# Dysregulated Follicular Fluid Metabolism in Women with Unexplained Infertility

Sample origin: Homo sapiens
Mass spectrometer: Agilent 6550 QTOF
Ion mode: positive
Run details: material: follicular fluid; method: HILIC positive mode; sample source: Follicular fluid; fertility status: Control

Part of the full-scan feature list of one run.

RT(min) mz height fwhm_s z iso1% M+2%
1.71 173.0167 5.8e3 17 - - -
1.71 201.1007 5.1e3 25 - - -
1.71 223.1030 3.8e3 25 - - -
1.71 432.6890 3.1e3 103 - - -
1.71 234.2040 2.6e3 32 - - -
1.71 694.4172 2.6e3 25 - - -
1.71 142.1214 2.6e3 40 - - -
1.71 217.0480 2.1e3 95 - - -
1.71 312.7790 1.9e3 96 - - -
1.71 166.0939 1.4e3 33 - - -
1.71 608.5605 1.3e3 108 - - -
1.71 604.5660 1.1e3 85 - - -
1.71 304.0787 1.1e3 38 - - -
1.77 453.3390 8.0e3 33 1 30 -
1.77 112.0751 6.4e3 54 - - -
1.77 354.0699 5.9e3 47 - - -
1.77 114.1265 5.4e3 29 - - -
1.77 272.9663 5.2e3 51 - - -
1.77 113.1059 3.4e3 44 - - -
1.77 195.1471 3.0e3 36 - - -
1.77 672.4026 2.5e3 21 - - -
1.77 716.4296 2.2e3 17 - - -
1.77 198.8595 2.0e3 91 - - -
1.77 402.1611 1.9e3 53 - - -
1.77 584.3512 1.9e3 17 - - -
1.77 738.4487 1.8e3 29 - - -
1.77 407.1918 1.8e3 52 - - -
1.77 179.1190 1.8e3 33 - - -
1.77 303.0444 1.6e3 25 - - -
1.77 219.1763 1.5e3 31 - - -
1.77 143.0796 1.5e3 25 - - -
1.77 488.6502 1.5e3 95 - - -
1.77 115.0890 1.3e3 33 - - -
1.77 295.1641 1.3e3 42 - - -
1.77 282.1880 1.3e3 26 - - -
1.77 366.1923 1.2e3 29 - - -
1.77 561.5181 1.2e3 25 - - -
1.77 664.5214 1.1e3 76 - - -
1.77 538.3919 1.1e3 21 - - -
1.84 201.1578 7.1e3 25 - - -
1.84 297.1447 5.3e3 100 - - -
1.84 143.1161 4.8e3 56 - - -
1.84 276.0860 4.4e3 62 - - -
1.84 563.2487 2.8e3 43 - - -
1.84 314.7760 2.7e3 99 - - -
1.84 166.1207 2.5e3 46 - - -
1.84 796.4119 2.5e3 106 - - -
1.84 347.1212 2.2e3 57 - - -
1.84 142.0940 2.1e3 43 - - -
1.84 180.0797 2.0e3 53 - - -
1.84 309.2350 2.0e3 36 - - -
1.84 127.0845 2.0e3 46 - - -
1.84 245.0969 1.9e3 39 - - -
1.84 526.8469 1.8e3 103 - - -
1.84 589.2905 1.6e3 33 - - -
1.84 140.0783 1.6e3 49 - - -
1.84 380.1852 1.4e3 35 - - -
1.84 802.4034 1.4e3 161 - - -
1.84 428.6950 1.3e3 89 - - -
1.84 331.1264 1.3e3 100 - - -
1.91 275.0915 5.9e3 75 - - -
1.91 355.2780 3.5e3 109 - - -
1.91 575.4860 2.8e3 63 - - -
1.91 603.5167 2.2e3 58 - - -
1.91 446.2374 1.7e3 24 - - -
1.91 219.1465 1.4e3 36 - - -
1.91 404.1465 1.3e3 63 - - -
1.91 305.2994 1.2e3 125 - - -
1.91 264.1043 1.0e3 18 - - -
1.98 251.0318 7.0e3 96 - - -
1.98 369.2936 2.7e3 109 - - -
1.98 272.0829 2.0e3 46 - - -
1.98 265.0481 1.5e3 66 - - -
1.98 270.0497 1.5e3 30 - - -
1.98 814.3832 1.4e3 55 - - -
1.98 642.7615 1.3e3 89 - - -
1.98 263.0724 1.3e3 85 - - -
2.04 119.0806 5.2e3 13 - - -
2.04 413.3195 3.1e3 48 - - -
2.04 437.2342 1.9e3 78 - - -
2.04 189.0833 1.7e3 13 - - -
2.04 249.1393 1.6e3 57 - - -
2.04 561.3891 1.6e3 28 - - -
2.04 444.3321 1.4e3 111 - - -
2.04 622.5379 1.4e3 81 - - -
2.04 812.3864 1.2e3 36 - - -
2.04 154.0949 1.2e3 38 - - -
2.04 488.3582 1.2e3 29 - - -
2.04 762.6127 1.1e3 55 - - -
2.04 272.7921 1.0e3 35 - - -
2.04 376.0506 9.6e2 35 - - -
2.04 666.5187 8.9e2 45 - - -
2.10 162.1101 5.0e3 31 - - -
2.10 399.3036 4.5e3 38 - - -
2.10 385.2879 3.1e3 63 - - -
2.10 798.4093 3.0e3 177 - - -
2.10 136.0602 2.8e3 34 - - -
2.10 457.3452 2.8e3 74 - - -
2.10 531.3820 2.2e3 33 1 46 -
2.10 473.3390 2.1e3 66 - - -
2.10 575.4067 1.9e3 20 1 49 -
2.10 589.4135 1.6e3 34 - - -
2.10 545.3968 1.5e3 24 - - -
2.10 619.4330 1.5e3 20 - - -
2.10 410.9295 1.3e3 82 - - -
2.10 419.2705 1.1e3 38 - - -
2.10 390.7048 9.7e2 30 - - -
2.10 503.3304 9.5e2 13 - - -
2.14 298.0938 2.6e3 24 - - -
2.14 170.0797 2.6e3 23 - - -
2.14 293.0163 2.5e3 106 - - -
2.14 501.3714 2.0e3 38 - - -
2.14 448.6629 1.9e3 89 - - -
2.14 517.3639 1.6e3 27 - - -
2.14 605.4143 1.3e3 29 - - -
2.14 791.4580 9.1e2 23 - - -
2.14 508.6184 8.5e2 37 - - -
2.20 446.6659 1.7e3 93 - - -
2.20 644.7594 1.2e3 71 - - -
2.20 772.5243 1.2e3 66 - - -
2.20 162.0740 1.1e3 35 - - -
2.20 228.2654 9.0e2 53 - - -
2.20 120.0793 8.1e2 19 - - -
2.20 450.6607 7.7e2 12 - - -
2.26 434.6862 1.7e3 91 - - -
2.26 702.7173 1.0e3 16 - - -
2.29 475.2547 1.7e3 76 - - -
2.29 270.7947 9.3e2 35 - - -
2.29 749.5089 8.6e2 31 - - -
2.31 588.4037 3.4e3 43 - - -
2.31 408.9326 1.3e3 78 - - -
2.31 313.1954 1.2e3 18 - - -
2.36 204.1381 2.0e3 18 - - -
2.36 220.1156 1.5e3 15 - - -
2.36 253.0420 1.2e3 26 - - -
2.36 716.5425 7.8e2 12 - - -
2.41 371.1587 5.7e3 12 1 18 -
2.41 381.2023 2.1e3 19 - - -
2.41 276.9256 2.1e3 19 - - -
2.41 429.1169 1.8e3 15 - - -
2.41 385.1750 1.6e3 14 - - -
2.41 164.0667 1.3e3 18 - - -
2.46 334.8832 2.3e3 15 - - -
2.46 216.9203 1.8e3 32 - - -
2.46 343.1282 1.6e3 9 - - -
2.46 234.9414 1.6e3 19 - - -
2.46 394.8384 1.4e3 16 - - -
2.46 284.3282 1.2e3 108 - - -
2.46 568.7126 1.2e3 12 - - -
2.46 510.7548 1.1e3 12 - - -
2.46 450.8009 9.7e2 9 - - -
2.46 566.4215 7.4e2 9 - - -
2.47 232.9825 2.7e3 19 - - -
2.47 336.8805 1.5e3 18 - - -
2.47 132.9853 1.4e3 42 - - -
2.47 392.8417 1.4e3 16 - - -
2.47 310.9222 1.3e3 60 - - -
2.47 528.8427 1.0e3 76 - - -
2.47 766.5292 8.7e2 23 - - -
2.47 200.2353 8.6e2 12 - - -
2.49 452.7964 1.7e3 9 - - -
2.49 688.5137 1.6e3 139 - - -
2.49 226.9489 1.2e3 12 - - -
2.49 430.1868 1.2e3 38 - - -
2.49 258.8148 1.1e3 68 - - -
2.49 524.8484 1.1e3 68 - - -
2.49 382.1985 1.0e3 35 - - -
2.49 278.9220 9.6e2 6 - - -
2.49 202.2239 9.2e2 62 - - -
2.49 469.3869 8.8e2 21 - - -
2.49 432.1857 8.3e2 41 - - -
2.51 222.0201 1.7e3 42 - - -
2.51 732.5403 1.0e3 89 - - -
2.56 206.0436 3.0e3 21 - - -
2.56 283.1723 1.6e3 71 - - -
2.56 282.1171 1.5e3 18 - - -
2.61 707.4848 3.4e3 22 - - -
2.61 147.1136 1.7e3 62 - - -
2.61 337.1396 1.6e3 21 - - -
2.61 295.1296 1.4e3 89 - - -
2.61 153.0643 1.3e3 23 - - -
2.61 202.1044 1.2e3 111 - - -
2.61 394.2096 1.2e3 44 - - -
2.61 309.0949 1.1e3 74 - - -
2.61 678.4789 9.3e2 21 - - -
2.61 620.5395 8.9e2 25 - - -
2.61 418.1680 8.2e2 34 - - -
2.61 423.1748 7.8e2 18 - - -
2.66 352.1859 4.3e3 27 - - -
2.66 184.0616 3.3e3 23 - - -
2.66 283.1290 3.3e3 81 - - -
2.66 354.1664 2.8e3 34 1 34 -
2.66 702.5295 1.8e3 154 - - -
2.66 126.0538 1.5e3 68 - - -
2.66 349.0794 1.4e3 70 - - -
2.66 318.1444 1.3e3 26 - - -
2.66 816.3812 1.2e3 32 - - -
2.66 366.1994 1.1e3 20 - - -
2.66 190.1032 1.1e3 31 - - -
2.66 186.1232 9.9e2 55 - - -
